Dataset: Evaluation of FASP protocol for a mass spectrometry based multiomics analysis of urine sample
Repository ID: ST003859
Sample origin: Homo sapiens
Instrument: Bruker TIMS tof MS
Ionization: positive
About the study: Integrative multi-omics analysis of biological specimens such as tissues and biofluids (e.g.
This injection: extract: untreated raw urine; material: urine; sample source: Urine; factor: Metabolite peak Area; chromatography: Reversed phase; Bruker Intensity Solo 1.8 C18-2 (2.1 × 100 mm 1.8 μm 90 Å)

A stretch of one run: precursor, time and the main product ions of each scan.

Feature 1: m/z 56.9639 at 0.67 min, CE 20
(56.964,1.000); (40.673,0.021); (46.820,0.021)

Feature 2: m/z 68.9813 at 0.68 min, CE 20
(43.129,1.000); (45.235,1.000)

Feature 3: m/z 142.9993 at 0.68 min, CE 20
(40.969,1.000); (56.967,0.278); (71.951,0.252); (40.988,0.218); (84.958,0.213); (101.018,0.147); (85.296,0.033); (46.286,0.025);
(42.011,0.023); (48.751,0.023); (97.191,0.023); (98.582,0.023); (124.795,0.023); (126.613,0.023); (136.744,0.023)

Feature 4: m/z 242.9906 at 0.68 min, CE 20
(218.981,1.000); (140.966,0.688); (57.051,0.623); (118.984,0.549); (200.971,0.549); (220.975,0.524); (219.979,0.459); (234.008,0.443);
(56.066,0.385); (56.964,0.377); (189.033,0.377); (185.064,0.361); (57.069,0.344); (174.058,0.344); (182.958,0.344); (233.006,0.279);
(179.004,0.271); (127.022,0.262); (204.980,0.238); (186.975,0.205); (108.958,0.197); (201.969,0.197)

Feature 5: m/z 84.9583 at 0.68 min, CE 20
(71.951,1.000); (56.964,0.978); (40.969,0.877); (84.959,0.121); (40.993,0.107); (42.984,0.095); (55.956,0.079); (40.660,0.050);
(43.954,0.038); (57.668,0.035); (57.022,0.030)

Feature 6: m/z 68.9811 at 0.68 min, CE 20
(40.697,1.000); (41.678,1.000); (43.954,1.000); (50.995,1.000); (53.939,1.000); (58.809,1.000)

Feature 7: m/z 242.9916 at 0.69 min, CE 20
(108.959,1.000); (145.030,0.987); (58.063,0.797); (218.980,0.785); (68.980,0.772); (182.961,0.646); (153.981,0.532); (200.974,0.418);
(232.998,0.418); (56.963,0.392); (109.962,0.380); (212.235,0.367); (238.031,0.329); (155.980,0.316); (183.959,0.316); (217.062,0.304);
(83.098,0.114); (139.058,0.114); (154.844,0.114); (181.146,0.114); (225.279,0.114); (229.051,0.114)

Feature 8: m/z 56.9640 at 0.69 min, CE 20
(56.964,1.000); (50.809,0.015); (55.417,0.015)

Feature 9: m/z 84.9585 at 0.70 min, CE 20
(40.969,1.000); (71.951,0.376); (56.964,0.245); (55.956,0.028)

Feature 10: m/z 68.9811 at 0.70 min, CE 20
(48.576,1.000); (50.451,1.000); (58.271,1.000)

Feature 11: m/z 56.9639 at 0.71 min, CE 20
(56.964,1.000); (47.210,0.025)

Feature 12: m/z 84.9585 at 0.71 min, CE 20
(40.969,1.000); (71.951,0.375); (56.964,0.368); (55.956,0.029); (41.989,0.024)

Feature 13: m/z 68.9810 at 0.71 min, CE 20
(40.987,1.000); (68.979,0.708); (47.808,0.219)

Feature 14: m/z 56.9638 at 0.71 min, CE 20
(56.964,1.000); (40.765,0.034); (46.933,0.034); (48.048,0.034)

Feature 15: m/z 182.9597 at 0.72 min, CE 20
(108.961,1.000); (41.988,0.796); (116.987,0.754); (40.987,0.636); (68.981,0.534); (81.017,0.491); (162.870,0.491); (154.008,0.441);
(145.032,0.407); (162.990,0.398); (40.969,0.305); (144.983,0.271); (163.043,0.254); (126.971,0.246); (110.957,0.237); (135.046,0.220);
(153.007,0.212); (84.101,0.093); (133.042,0.076); (165.796,0.076)

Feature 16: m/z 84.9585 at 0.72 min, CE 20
(40.969,1.000); (71.951,0.458); (56.964,0.227); (84.958,0.069); (40.007,0.037); (56.049,0.030); (41.004,0.023); (60.955,0.022)

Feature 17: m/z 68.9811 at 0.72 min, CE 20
(40.988,1.000); (43.485,0.092); (44.136,0.092); (49.668,0.092); (64.094,0.092)

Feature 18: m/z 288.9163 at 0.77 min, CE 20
(84.958,1.000); (90.974,0.846); (124.939,0.684); (56.964,0.507); (144.985,0.375); (142.948,0.368); (218.981,0.353); (152.900,0.346);
(205.068,0.346); (172.939,0.331); (184.952,0.331); (224.938,0.331); (40.964,0.316); (106.950,0.302); (234.959,0.294); (219.016,0.287);
(139.973,0.265); (214.915,0.257); (219.975,0.257); (222.938,0.257); (258.924,0.257); (202.891,0.250)

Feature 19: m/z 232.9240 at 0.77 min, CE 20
(84.959,1.000); (140.913,0.863); (143.055,0.822); (158.927,0.808); (130.082,0.699); (156.100,0.671); (232.927,0.616); (205.086,0.562);
(217.152,0.411); (70.067,0.343); (40.936,0.123); (121.849,0.123); (205.845,0.123); (224.897,0.123); (225.884,0.123)

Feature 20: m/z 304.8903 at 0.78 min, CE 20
(110.958,1.000); (183.961,0.969); (184.957,0.713); (220.979,0.524); (109.960,0.522); (218.979,0.409); (140.968,0.296); (185.959,0.296);
(262.996,0.222); (139.972,0.220); (182.960,0.220); (108.960,0.218); (219.981,0.173); (201.972,0.160); (183.978,0.158); (243.992,0.135);
(145.986,0.124); (221.978,0.124); (244.016,0.120); (244.989,0.118); (131.014,0.111); (198.936,0.111)

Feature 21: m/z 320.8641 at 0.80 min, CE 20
(236.956,1.000); (200.934,0.902); (235.960,0.734); (126.937,0.647); (199.937,0.625); (218.943,0.405); (90.974,0.399); (217.950,0.347);
(238.951,0.330); (218.978,0.318); (122.922,0.301); (172.001,0.301); (40.969,0.295); (40.961,0.272); (84.946,0.266); (304.893,0.266);
(171.945,0.237); (214.916,0.231); (221.947,0.220); (279.006,0.220); (261.966,0.208); (124.939,0.179)

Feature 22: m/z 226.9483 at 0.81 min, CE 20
(48.160,1.000); (63.600,1.000); (66.063,1.000); (100.965,1.000); (124.346,1.000); (128.032,1.000); (141.620,1.000); (212.075,1.000)

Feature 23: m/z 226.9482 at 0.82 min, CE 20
(43.055,1.000); (41.038,0.750); (90.975,0.339); (77.624,0.161); (130.548,0.161); (205.214,0.161)

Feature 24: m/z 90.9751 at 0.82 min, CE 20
(42.138,1.000); (50.315,1.000); (54.553,1.000); (64.011,1.000); (74.846,1.000)

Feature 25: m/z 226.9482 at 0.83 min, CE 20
(90.975,1.000); (71.049,0.437); (137.489,0.097); (51.447,0.087); (78.635,0.087); (86.680,0.087); (93.880,0.087); (113.609,0.087);
(124.360,0.087); (141.379,0.087); (150.005,0.087); (167.840,0.087); (182.097,0.087); (198.785,0.087); (203.352,0.087); (209.246,0.087);
(224.784,0.087)

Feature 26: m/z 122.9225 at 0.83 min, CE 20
(40.987,1.000); (44.286,0.273); (50.621,0.273); (69.674,0.273)

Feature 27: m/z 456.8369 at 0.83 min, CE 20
(122.922,1.000); (320.865,0.441); (288.917,0.437); (252.879,0.392); (170.925,0.247); (321.878,0.236); (300.907,0.228); (236.907,0.202);
(108.947,0.190); (122.937,0.179); (304.893,0.179); (140.916,0.171); (282.910,0.167); (375.988,0.160); (272.891,0.156); (418.875,0.156);
(214.916,0.152); (305.879,0.152); (206.028,0.145); (335.910,0.145); (230.027,0.141); (318.935,0.129)

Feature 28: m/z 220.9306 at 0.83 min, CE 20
(90.976,1.000); (40.880,0.177); (49.640,0.177); (79.633,0.177); (82.426,0.177); (192.293,0.177); (194.181,0.177); (197.789,0.177)

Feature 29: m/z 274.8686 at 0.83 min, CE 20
(140.916,1.000); (198.934,0.385); (234.956,0.373); (41.038,0.349); (158.927,0.331); (222.946,0.325); (204.930,0.320); (69.240,0.278);
(176.933,0.272); (122.923,0.260); (214.908,0.260); (90.976,0.243); (250.938,0.237); (125.985,0.231); (170.925,0.195); (203.072,0.183);
(111.913,0.142); (232.926,0.124); (148.085,0.118); (171.991,0.112); (215.920,0.107); (40.008,0.053)

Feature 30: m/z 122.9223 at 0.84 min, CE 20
(44.849,1.000); (45.224,1.000); (56.849,1.000); (64.848,1.000); (75.588,1.000); (83.986,1.000); (96.705,1.000); (99.336,1.000);
(102.774,1.000); (119.738,1.000)

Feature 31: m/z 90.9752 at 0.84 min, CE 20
(40.711,1.000); (42.234,1.000); (45.310,1.000); (48.296,1.000); (49.306,1.000); (51.881,1.000); (54.495,1.000); (69.440,1.000);
(69.676,1.000); (80.114,1.000); (87.255,1.000)

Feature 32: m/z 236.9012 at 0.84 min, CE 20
(40.961,1.000); (56.964,0.833); (71.090,0.214); (99.131,0.214); (112.870,0.214); (150.062,0.214); (192.921,0.214); (194.082,0.214);
(216.090,0.214)

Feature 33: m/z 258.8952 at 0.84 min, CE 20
(216.950,1.000); (84.960,0.976); (40.960,0.854); (198.937,0.805); (234.957,0.732); (154.015,0.634); (190.032,0.268); (45.778,0.219);
(50.186,0.219); (70.484,0.219); (80.316,0.219); (83.097,0.219); (84.139,0.219); (105.969,0.219); (124.177,0.219); (131.689,0.219);
(147.501,0.219); (190.849,0.219); (233.773,0.219); (245.314,0.219)

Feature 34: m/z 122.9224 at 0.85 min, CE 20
(60.028,1.000); (61.975,1.000); (72.045,1.000); (82.883,1.000)

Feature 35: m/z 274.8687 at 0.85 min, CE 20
(122.923,1.000); (90.975,0.847); (40.960,0.673); (72.079,0.623); (84.958,0.551); (265.150,0.469); (187.105,0.316); (140.913,0.306);
(112.920,0.265); (250.942,0.265); (58.937,0.092); (62.334,0.092); (68.824,0.092); (87.870,0.092); (92.064,0.092); (96.698,0.092);
(103.201,0.092); (103.550,0.092); (136.755,0.092); (140.799,0.092); (185.382,0.092); (188.269,0.092)

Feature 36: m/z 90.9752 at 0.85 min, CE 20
(45.803,1.000); (58.002,1.000); (62.044,1.000); (69.968,1.000)

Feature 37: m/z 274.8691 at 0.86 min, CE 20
(232.926,1.000); (44.050,0.700); (140.913,0.700); (122.923,0.686); (158.925,0.543); (198.938,0.486); (98.986,0.428); (214.917,0.386);
(170.926,0.357); (106.562,0.143); (48.637,0.129); (57.582,0.129); (137.535,0.129); (147.120,0.129); (183.487,0.129); (196.219,0.129);
(255.919,0.129)

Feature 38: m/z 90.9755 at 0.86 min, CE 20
(52.800,1.000); (56.783,1.000); (64.270,1.000); (65.875,1.000); (68.878,1.000); (79.664,1.000)

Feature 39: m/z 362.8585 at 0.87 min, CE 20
(40.961,1.000); (90.974,0.685); (316.867,0.631); (294.874,0.523); (250.941,0.508); (166.914,0.485); (306.843,0.438); (196.866,0.385);
(164.920,0.354); (159.965,0.338); (227.130,0.338); (220.885,0.300); (70.033,0.292); (248.872,0.292); (212.847,0.261); (158.962,0.238);
(180.895,0.231); (226.950,0.223); (292.934,0.200); (298.818,0.200); (302.817,0.200); (316.811,0.200)

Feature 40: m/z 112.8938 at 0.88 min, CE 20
(41.039,1.000); (55.053,0.877); (73.010,0.158)

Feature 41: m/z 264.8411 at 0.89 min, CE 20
(112.893,1.000); (196.865,0.917); (145.014,0.814); (40.969,0.639); (84.959,0.629); (82.944,0.423); (214.954,0.330); (204.917,0.309);
(42.563,0.093); (46.884,0.093); (51.927,0.093); (55.443,0.093); (99.283,0.093); (101.035,0.093); (122.126,0.093); (134.701,0.093);
(161.102,0.093); (174.467,0.093); (217.849,0.093); (246.473,0.093); (253.483,0.093); (258.727,0.093)

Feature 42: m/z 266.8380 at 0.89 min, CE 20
(45.032,1.000); (40.961,0.938); (228.908,0.896); (244.940,0.833); (178.056,0.667); (42.832,0.188); (47.447,0.188); (49.924,0.188);
(52.353,0.188); (55.297,0.188); (59.801,0.188); (78.323,0.188); (93.713,0.188); (99.596,0.188); (115.967,0.188); (143.542,0.188);
(143.919,0.188); (150.756,0.188); (196.236,0.188); (197.012,0.188); (212.187,0.188); (255.828,0.188)

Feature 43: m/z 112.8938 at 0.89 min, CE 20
(55.055,1.000); (73.547,0.167); (91.282,0.167)

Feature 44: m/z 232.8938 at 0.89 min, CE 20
(164.918,1.000); (56.967,0.682); (40.960,0.494); (164.929,0.259); (73.098,0.118); (77.496,0.106); (80.926,0.106); (131.628,0.106);
(148.315,0.106); (195.445,0.106); (204.908,0.106); (217.724,0.106); (228.960,0.106)

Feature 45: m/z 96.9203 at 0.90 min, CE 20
(49.445,1.000); (58.475,1.000); (58.573,1.000); (66.325,1.000); (80.803,1.000); (92.342,1.000)

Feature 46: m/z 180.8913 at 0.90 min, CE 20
(40.960,1.000); (47.714,0.180); (54.367,0.180); (74.238,0.180); (92.987,0.180); (140.258,0.180)

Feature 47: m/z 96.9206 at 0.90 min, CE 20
(50.950,1.000); (45.678,0.900); (50.594,0.900); (70.202,0.900); (94.533,0.900)

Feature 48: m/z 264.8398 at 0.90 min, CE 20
(55.054,1.000); (196.877,0.800); (80.946,0.767); (196.868,0.733); (161.905,0.683); (112.893,0.550); (82.943,0.450); (255.036,0.333);
(84.958,0.300); (50.208,0.150); (52.535,0.150); (52.910,0.150); (57.804,0.150); (60.793,0.150); (71.913,0.150); (90.435,0.150);
(99.948,0.150); (121.557,0.150); (139.548,0.150); (182.534,0.150); (199.504,0.150); (251.542,0.150)

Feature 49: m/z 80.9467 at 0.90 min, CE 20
(47.958,1.000); (68.805,1.000); (77.476,1.000); (78.145,1.000)

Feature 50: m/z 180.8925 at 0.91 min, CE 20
(45.100,1.000); (48.322,1.000); (54.999,1.000); (66.726,1.000); (76.388,1.000); (104.563,1.000); (127.918,1.000); (135.658,1.000)

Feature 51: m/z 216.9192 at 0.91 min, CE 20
(40.961,1.000); (100.073,0.690); (80.947,0.571); (71.898,0.214); (110.089,0.214); (168.097,0.214)

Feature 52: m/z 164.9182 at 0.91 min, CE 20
(62.980,1.000); (62.987,0.548); (60.949,0.345); (58.540,0.107); (69.140,0.107)

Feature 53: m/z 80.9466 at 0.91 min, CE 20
(40.911,1.000); (41.712,1.000); (44.788,1.000); (44.822,1.000); (45.125,1.000); (58.507,1.000); (67.013,1.000)

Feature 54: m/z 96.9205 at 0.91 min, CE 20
(64.963,1.000); (41.153,0.300); (48.530,0.300); (58.561,0.300); (82.929,0.300); (85.015,0.300); (86.131,0.300); (95.326,0.300)

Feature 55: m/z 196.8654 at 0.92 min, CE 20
(138.924,1.000); (156.188,0.250); (66.642,0.225); (67.518,0.225); (81.916,0.225); (83.434,0.225); (146.495,0.225); (162.337,0.225);
(185.519,0.225)

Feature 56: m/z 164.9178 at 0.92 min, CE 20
(40.977,1.000); (42.274,1.000); (44.220,1.000); (56.369,1.000); (64.704,1.000); (78.611,1.000); (84.818,1.000); (95.572,1.000);
(98.699,1.000); (114.778,1.000); (117.070,1.000); (121.835,1.000)

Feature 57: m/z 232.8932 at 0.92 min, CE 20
(194.046,1.000); (71.086,0.980); (144.100,0.460); (96.919,0.260); (164.917,0.200); (74.931,0.180); (109.067,0.180); (183.964,0.180)

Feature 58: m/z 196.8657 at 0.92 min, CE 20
(40.960,1.000); (41.940,0.214); (50.190,0.214); (81.606,0.214); (84.693,0.214); (89.587,0.214); (120.316,0.214); (137.639,0.214);
(170.594,0.214)

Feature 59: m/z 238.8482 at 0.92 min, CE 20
(160.981,1.000); (93.995,0.877); (138.002,0.753); (76.967,0.685); (43.053,0.671); (156.973,0.671); (118.991,0.603); (180.893,0.521);
(120.950,0.466); (162.979,0.452); (58.952,0.260); (112.896,0.233); (43.319,0.123); (61.459,0.123); (66.161,0.123); (73.118,0.123);
(112.683,0.123); (120.893,0.123); (161.855,0.123); (192.830,0.123); (204.117,0.123)

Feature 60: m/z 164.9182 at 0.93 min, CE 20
(49.026,1.000); (98.895,1.000); (132.137,1.000); (136.120,1.000)

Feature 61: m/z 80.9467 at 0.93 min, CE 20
(56.049,1.000); (47.071,0.192); (50.601,0.192); (51.457,0.192); (52.026,0.192); (54.098,0.192); (63.239,0.192); (69.797,0.192);
(71.810,0.192); (75.023,0.192)

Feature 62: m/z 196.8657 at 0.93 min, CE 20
(154.932,1.000); (58.951,0.333); (46.716,0.300); (64.565,0.300); (78.914,0.300); (83.872,0.300); (157.448,0.300); (158.048,0.300);
(159.403,0.300); (178.425,0.300); (193.651,0.300)

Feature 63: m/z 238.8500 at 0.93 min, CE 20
(112.894,1.000); (180.891,0.862); (60.948,0.780); (76.926,0.504); (68.048,0.468); (102.940,0.468); (58.955,0.459); (155.028,0.449);
(179.992,0.440); (40.960,0.376); (119.994,0.376); (138.008,0.376); (148.957,0.376); (179.106,0.376); (61.952,0.349); (164.929,0.349);
(197.005,0.312); (160.980,0.303); (210.892,0.303); (157.006,0.239); (77.965,0.220); (210.911,0.165)
